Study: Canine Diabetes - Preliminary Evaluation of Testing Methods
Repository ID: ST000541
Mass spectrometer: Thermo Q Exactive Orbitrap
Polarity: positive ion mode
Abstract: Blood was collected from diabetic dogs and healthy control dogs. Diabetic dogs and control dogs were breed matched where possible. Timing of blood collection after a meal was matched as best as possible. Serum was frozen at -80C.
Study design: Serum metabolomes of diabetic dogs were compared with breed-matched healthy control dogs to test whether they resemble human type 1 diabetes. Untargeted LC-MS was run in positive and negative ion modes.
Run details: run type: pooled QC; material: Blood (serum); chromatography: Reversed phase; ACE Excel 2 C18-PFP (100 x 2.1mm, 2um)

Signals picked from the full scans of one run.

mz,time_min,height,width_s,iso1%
189.043,3.60,7.3e6,6,6
293.126,3.60,6.4e6,5,12
205.015,3.60,4.3e6,7,8
101.541,3.60,3.1e6,8,-
144.577,3.60,2.4e6,5,-
113.049,3.63,2.7e6,9,-
214.107,3.69,2.6e6,5,11
101.060,4.04,2.0e6,6,6
88.023,4.60,2.8e6,132,1
204.123,4.61,4.1e7,8,10
102.970,4.81,2.9e6,120,-
143.997,4.81,2.4e6,158,-
153.066,4.85,5.5e6,8,7
100.076,4.94,2.2e6,15,7
175.047,5.21,2.1e6,13,8
182.985,5.89,2.8e6,178,-
198.209,5.89,2.9e7,5,27
395.410,5.89,2.1e6,5,26
132.475,5.90,1.3e7,5,29
229.154,5.93,5.4e6,2,11
174.123,5.99,2.4e6,4,7
157.083,6.10,2.7e6,3,6
167.056,6.17,2.2e6,2,6
125.986,6.22,4.4e6,258,-
188.068,6.23,4.6e6,3,9
166.086,6.23,5.2e8,3,10
120.081,6.23,7.2e7,3,8
172.106,6.23,2.9e7,3,3
149.059,6.23,3.3e6,3,-
126.101,6.23,3.4e6,3,-
83.060,6.24,6.3e6,6,6
168.091,6.24,2.9e6,3,8
131.049,6.24,2.3e6,3,-
99.531,6.27,7.1e6,146,-
176.074,6.31,3.1e6,3,7
157.083,6.44,5.1e6,4,6
209.092,6.48,9.9e6,2,11
176.074,6.49,2.8e6,3,8
195.122,6.64,4.1e6,2,9
217.104,6.64,4.7e6,2,9
218.138,6.69,1.4e7,2,11
81.520,6.81,4.7e6,38,-
135.101,6.82,2.6e6,2,7
159.065,6.83,5.2e6,2,8
140.036,6.83,4.3e6,2,2
176.091,6.83,3.2e6,2,7
181.047,6.83,2.2e6,2,7
141.054,6.83,3.4e6,2,7
177.102,6.84,2.9e6,2,11
160.075,6.84,2.8e6,2,12
81.520,6.85,4.7e6,2,-
81.520,6.88,4.9e6,1,-
185.080,6.92,2.2e6,2,10
81.520,6.93,5.0e6,2,-
185.128,6.95,6.9e6,2,9
207.110,6.95,3.0e6,2,10
81.520,6.96,5.2e6,4,-
181.072,6.98,3.4e7,2,7
171.553,6.98,5.2e6,2,14
140.068,6.98,2.8e6,3,5
160.045,6.98,2.1e6,2,11
81.520,7.04,5.4e6,3,-
134.036,7.04,2.0e6,2,1
152.070,7.05,6.5e6,2,9
114.091,7.06,9.9e6,3,8
81.520,7.07,5.7e6,3,-
193.094,7.07,2.3e6,2,9
81.520,7.11,5.6e6,2,-
185.080,7.13,2.8e6,2,10
81.520,7.16,5.9e6,1,-
81.520,7.26,6.5e6,4,-
98.512,7.28,4.5e6,192,-
90.526,7.28,2.1e7,212,-
150.127,7.33,2.4e6,4,12
81.520,7.33,6.6e6,4,-
232.154,7.36,5.4e6,2,12
181.072,7.36,5.6e7,2,7
140.068,7.37,2.3e6,3,6
172.133,7.42,7.2e6,2,9
81.520,7.43,7.1e6,6,-
113.096,7.43,2.7e6,2,6
232.154,7.44,4.2e6,2,12
199.096,7.44,2.0e6,2,11
173.081,7.47,7.7e6,2,9
156.049,7.47,2.3e6,2,13
81.520,7.47,6.4e6,2,-
187.096,7.50,1.3e7,2,10
205.107,7.50,8.5e6,2,11
169.086,7.50,6.3e6,2,10
227.088,7.50,5.8e6,1,9
163.057,7.50,4.0e6,2,15
142.544,7.50,3.7e6,2,1
151.075,7.50,3.1e6,2,10
151.549,7.50,2.0e6,2,13
81.520,7.52,6.7e6,3,-
197.128,7.52,2.4e6,2,11
344.227,7.52,2.7e6,2,17
230.138,7.54,9.3e6,3,12
202.107,7.55,1.7e7,2,10
207.062,7.55,1.1e7,2,11
185.080,7.55,5.5e6,2,10
223.036,7.55,2.1e6,3,10
171.099,7.58,2.2e6,9,8
173.080,7.58,4.5e6,2,9
111.039,7.62,9.4e6,4,-
205.097,7.63,4.7e8,2,12
208.115,7.63,9.0e7,2,18
191.089,7.63,2.1e7,2,13
83.060,7.63,1.4e7,3,-
227.078,7.63,6.9e6,2,13
118.086,7.63,3.6e6,2,5
159.091,7.63,3.1e6,2,12
130.065,7.63,2.4e6,2,10
188.070,7.63,1.2e8,2,11
167.012,7.63,5.6e6,175,-
389.169,7.63,4.6e6,2,22
409.186,7.63,3.3e6,1,27
146.060,7.63,2.0e6,2,-
202.107,7.65,6.8e6,2,9
185.081,7.65,4.3e6,2,12
207.062,7.65,9.7e6,2,10
230.138,7.65,4.2e6,2,12
81.520,7.67,6.8e6,2,-
137.059,7.68,7.5e6,2,9
218.138,7.68,2.3e6,2,10
173.080,7.69,1.4e7,2,9
195.062,7.69,1.3e7,2,9
190.107,7.69,1.3e7,2,9
155.070,7.69,1.1e7,2,9
147.044,7.69,1.0e7,2,1
388.253,7.69,2.5e6,2,20
81.520,7.82,8.8e6,13,-
432.279,7.84,2.0e6,2,21
141.044,7.85,3.8e6,2,1
198.106,7.88,2.1e7,2,9
195.087,7.89,9.6e7,2,8
178.560,7.89,4.8e6,2,16
317.206,7.89,2.3e6,2,17
83.060,7.89,8.6e6,3,-
253.104,7.89,3.0e6,2,13
213.111,7.90,6.4e6,2,12
140.068,7.90,2.3e6,6,-
231.122,7.90,2.1e6,2,12
180.065,7.93,1.8e7,2,10
105.033,7.93,5.7e6,2,8
150.536,7.93,3.0e6,2,14
265.117,7.95,1.1e7,2,14
160.133,7.96,5.0e6,2,8
247.143,7.96,1.3e7,2,15
269.125,7.97,4.8e6,2,15
187.096,7.97,1.1e7,2,10
163.057,7.97,4.0e6,2,14
227.088,7.97,3.9e6,2,10
205.107,7.97,2.6e6,2,10
81.520,8.00,8.6e6,12,-
163.057,8.08,2.1e6,2,13
232.154,8.09,6.2e6,2,13
187.096,8.09,4.1e7,2,10
209.078,8.09,2.7e7,2,10
169.086,8.09,1.7e7,2,9
204.123,8.09,1.3e7,2,10
154.052,8.09,1.0e7,2,14
151.075,8.09,8.7e6,2,10
123.080,8.09,4.8e6,2,7
83.060,8.10,1.0e7,3,5
220.115,8.10,9.8e6,2,15
217.097,8.10,4.0e7,2,13
144.080,8.10,3.4e6,2,10
246.169,8.11,3.8e6,2,12
81.520,8.16,8.8e6,19,-
185.080,8.21,2.8e6,2,10
202.107,8.21,2.1e6,4,11
199.096,8.26,5.4e6,2,11
221.078,8.26,1.2e7,3,11
244.154,8.26,4.5e6,3,13
216.123,8.27,5.1e6,2,11
173.117,8.29,3.5e6,2,10
193.083,8.37,3.0e6,2,10
188.128,8.37,2.6e6,2,11
171.101,8.37,2.4e6,2,10
154.052,8.40,2.3e7,2,15
174.565,8.40,3.1e6,2,-
169.086,8.40,3.8e7,2,9
141.091,8.40,1.3e7,2,8
206.070,8.40,9.0e6,2,21
232.154,8.40,5.3e6,3,13
299.114,8.40,3.5e6,1,31
187.096,8.41,1.1e8,2,10
204.123,8.41,5.9e7,2,10
209.078,8.41,5.0e7,2,10
123.080,8.41,1.4e7,2,9
83.060,8.41,1.4e7,3,5
151.075,8.41,1.3e7,2,10
163.057,8.41,2.4e6,2,12
142.544,8.41,2.4e6,3,-
81.520,8.43,7.4e6,1,-
109.101,8.44,9.6e6,2,9
127.112,8.44,4.5e6,2,9
202.143,8.45,2.4e6,2,11
143.106,8.50,4.4e6,2,8
125.096,8.50,2.7e6,2,8
134.045,8.51,1.6e7,2,4
149.521,8.51,6.0e6,2,1
178.034,8.51,3.3e6,2,5
241.104,8.51,8.0e6,2,11
201.112,8.52,1.0e7,2,11
219.122,8.52,3.8e6,2,11
170.065,8.52,3.1e6,2,15
168.565,8.55,2.3e6,2,17
148.052,8.56,1.3e7,2,1
157.086,8.56,6.0e6,2,9
175.096,8.56,3.5e6,2,9
140.068,8.56,2.1e6,4,6
235.093,8.59,3.8e6,2,11
201.112,8.61,5.4e6,2,11
170.065,8.61,2.1e6,2,16
171.101,8.66,4.5e6,2,9
188.128,8.66,2.3e6,2,10
212.118,8.67,2.2e6,2,14
111.020,8.68,2.8e6,47,-
167.083,8.68,2.3e7,2,6
223.094,8.71,2.7e6,2,10
201.112,8.75,3.0e7,2,11
219.122,8.75,2.6e7,2,11
170.065,8.75,1.8e7,2,15
241.104,8.75,1.6e7,2,11
83.060,8.75,1.1e7,3,5
105.091,8.75,8.4e6,2,6
115.039,8.75,6.8e6,2,6
238.096,8.75,6.4e6,2,24
158.557,8.75,4.1e6,2,13
133.049,8.75,2.7e6,2,6
87.080,8.75,2.0e6,2,5
149.551,8.76,3.2e6,2,2
163.133,8.77,1.5e7,3,9
185.114,8.78,7.6e6,3,8
239.091,8.83,3.2e6,2,14
256.014,8.83,2.2e6,2,10
256.109,8.92,2.1e6,2,13
122.547,8.93,5.4e6,47,1
81.520,8.95,9.6e6,46,0
102.535,8.97,4.9e6,93,-
102.034,8.97,5.7e7,47,-
110.020,8.97,9.6e6,133,-
235.093,9.00,3.5e6,2,12
187.096,9.01,8.0e6,2,9
273.169,9.01,5.2e6,2,15
185.580,9.01,4.7e6,2,18
169.086,9.01,3.2e6,2,10
313.161,9.01,2.4e6,2,16
157.122,9.02,2.4e6,2,10
157.122,9.09,2.1e6,2,10
215.127,9.09,5.4e6,2,12
233.138,9.09,2.6e6,2,13
177.072,9.09,2.0e6,2,19
201.112,9.12,1.4e7,2,11
223.094,9.12,4.8e6,2,10
161.059,9.12,3.6e6,2,15
218.138,9.12,2.6e6,2,12
233.138,9.18,6.0e7,2,12
215.127,9.18,4.1e7,2,12
177.073,9.18,1.6e7,2,18
250.164,9.18,7.4e6,2,12
252.111,9.18,6.1e6,2,25
129.054,9.18,5.3e6,2,6
165.565,9.18,4.4e6,2,14
156.559,9.18,3.8e6,2,14
147.065,9.18,3.3e6,2,-
111.044,9.18,2.8e6,2,7
255.120,9.18,3.9e7,2,12
111.039,9.18,9.3e6,4,-
230.098,9.19,3.6e6,1,23
157.122,9.20,2.6e6,2,9
208.085,9.21,1.0e7,3,4
140.068,9.21,4.2e6,4,6
216.159,9.21,2.8e6,2,11
238.141,9.21,2.8e6,2,13
153.091,9.21,2.2e6,2,10
171.101,9.22,7.9e7,2,10
189.112,9.22,5.2e7,2,10
125.096,9.22,1.3e7,2,8
143.106,9.22,3.4e6,2,9
284.057,9.22,2.1e6,3,16
83.060,9.22,1.7e7,5,-
603.268,9.22,5.6e6,2,31
421.180,9.22,5.4e6,2,21
415.163,9.22,4.7e6,2,20
233.075,9.22,4.3e6,2,10
208.587,9.22,2.2e6,3,-
228.598,9.22,4.9e6,3,22
164.065,9.22,2.7e6,3,15
175.573,9.23,4.7e6,4,16
155.059,9.24,2.2e7,4,14
81.520,9.24,4.6e6,1,-
157.122,9.26,6.6e6,2,10
139.112,9.26,3.0e6,2,10
147.062,9.28,3.1e6,2,1
173.117,9.28,2.9e6,2,10
109.101,9.28,2.3e6,2,9
102.034,9.31,6.2e7,88,-
90.526,9.31,1.7e7,88,-
81.520,9.31,9.9e6,88,-
102.535,9.31,5.3e6,88,-
98.512,9.31,3.8e6,88,-
215.127,9.34,5.6e6,2,12
139.075,9.34,2.1e6,2,10
191.127,9.34,3.6e6,3,10
213.109,9.34,2.8e6,4,11
167.012,9.35,5.3e6,88,-
155.106,9.41,2.2e6,2,9
147.062,9.41,2.1e6,2,1
125.986,9.44,2.1e6,46,-
159.578,9.53,2.4e6,2,16
157.122,9.54,1.4e7,2,10
139.112,9.54,6.5e6,2,10
247.153,9.66,7.7e7,3,14
269.135,9.66,4.2e7,3,14
184.080,9.66,1.8e7,3,18
264.180,9.66,1.1e7,2,13
286.200,9.66,6.9e6,2,16
266.127,9.66,5.8e6,3,28
143.070,9.66,4.3e6,2,8
172.572,9.66,4.1e6,3,-
83.060,9.67,1.7e7,4,-
163.567,9.68,4.3e6,4,-
229.143,9.69,5.0e7,3,13
229.143,9.77,3.4e7,2,13
247.153,9.77,2.2e7,2,14
269.135,9.77,2.0e7,2,13
184.080,9.77,9.9e6,2,18
99.531,9.77,3.7e6,116,-
163.567,9.77,3.3e6,2,14
172.572,9.77,2.4e6,2,15
171.101,9.77,2.2e6,2,9
215.127,9.81,1.9e7,2,12
237.109,9.81,7.4e6,3,12
168.067,9.81,4.5e6,2,15
197.117,9.81,3.8e6,2,13
232.154,9.81,2.5e6,2,12
162.067,9.85,8.9e6,2,16
185.117,9.85,6.1e6,2,11
203.127,9.85,5.8e6,2,11
176.070,9.85,6.9e6,2,11
273.169,9.86,2.5e6,2,16
295.151,9.86,4.1e6,2,15
145.562,9.95,3.3e6,2,1
152.107,9.95,2.0e6,2,11
153.026,9.99,3.6e6,3,1
180.065,10.00,3.6e6,2,10
245.044,10.00,2.0e6,2,24
182.081,10.00,1.0e8,2,10
173.539,10.00,1.3e7,3,16
226.070,10.00,1.0e7,2,11
165.054,10.00,7.8e6,2,10
136.076,10.00,6.4e6,2,8
83.060,10.00,1.3e7,3,6
155.106,10.01,2.2e6,2,10
261.169,10.19,1.7e7,2,14
283.151,10.19,7.2e6,2,14
243.158,10.19,6.6e6,2,14
191.088,10.19,4.9e6,2,20
170.575,10.19,2.0e6,2,16
293.135,10.32,1.9e6,2,17
288.216,10.39,2.6e6,2,16
199.132,10.43,7.1e6,2,12
217.143,10.43,9.3e6,2,12
169.075,10.43,8.1e6,2,18
140.068,10.43,2.1e6,4,6
229.143,10.47,7.0e6,2,14
251.125,10.47,2.2e6,3,13
244.190,10.54,3.7e6,2,15
190.086,10.55,3.1e6,2,13
162.067,10.62,3.1e6,2,15
203.127,10.62,5.0e6,2,11
140.068,10.69,2.0e6,6,5
275.185,10.72,1.5e8,2,16
297.166,10.72,5.6e7,2,15
257.174,10.72,5.2e7,2,15
292.211,10.72,6.9e6,2,16
186.588,10.72,3.8e6,2,19
189.112,10.72,2.7e6,2,10
83.060,10.72,2.2e7,3,5
198.096,10.72,1.7e7,3,21
111.039,10.72,1.1e7,4,-
294.158,10.72,7.4e6,2,31
171.101,10.72,5.3e6,2,10
177.583,10.72,4.8e6,3,19
140.068,10.75,2.0e6,3,7
257.174,10.81,2.1e6,2,14
147.068,10.87,2.9e6,2,-
126.554,10.87,2.3e6,2,-
130.086,10.88,1.8e7,2,7
132.102,10.88,1.1e7,2,6
176.091,10.88,7.9e6,2,8
331.247,10.94,4.3e6,2,19
223.096,11.01,4.5e6,2,12
331.247,11.06,5.7e6,2,21
243.158,11.08,2.5e6,2,14
157.122,11.12,2.0e6,3,10
163.111,11.13,3.4e6,2,11
